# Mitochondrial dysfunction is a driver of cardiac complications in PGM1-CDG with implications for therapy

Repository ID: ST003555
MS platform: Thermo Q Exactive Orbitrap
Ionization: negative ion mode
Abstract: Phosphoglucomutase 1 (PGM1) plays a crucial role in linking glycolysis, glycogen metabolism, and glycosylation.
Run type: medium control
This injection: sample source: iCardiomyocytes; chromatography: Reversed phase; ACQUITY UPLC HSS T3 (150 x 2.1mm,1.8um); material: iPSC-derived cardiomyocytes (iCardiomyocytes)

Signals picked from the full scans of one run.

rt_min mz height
20.09 94.981 1.3e6
20.09 108.996 8.7e5
20.09 185.130 6.1e5
20.09 242.176 4.4e5
20.13 222.150 1.1e6
20.14 147.030 1.1e6
20.14 229.164 4.2e5
20.15 286.238 2.1e6
20.17 133.924 6.3e5
20.18 289.185 4.7e5
20.19 115.040 6.6e6
20.19 274.166 2.4e6
20.19 270.207 6.5e5
20.19 173.130 5.0e5
20.20 147.030 1.1e6
20.20 157.106 5.3e5
20.22 186.114 4.1e6
20.22 101.024 5.1e6
20.22 125.097 1.7e6
20.22 184.098 1.7e6
20.25 214.181 2.9e6
20.25 169.087 2.5e6
20.25 300.217 3.9e5
20.27 172.106 5.7e5
20.28 116.921 4.9e6
20.28 135.045 6.7e5
20.29 142.095 1.9e6
20.29 397.307 4.5e5
20.30 171.103 5.4e6
20.30 200.129 3.5e6
20.30 202.109 2.2e6
20.30 147.030 1.2e6
20.30 240.124 9.7e5
20.34 214.108 1.8e6
20.34 270.087 6.2e5
20.34 270.134 6.2e5
20.35 337.285 7.2e5
20.38 103.040 5.6e6
20.38 182.119 1.4e6
20.38 147.030 1.2e6
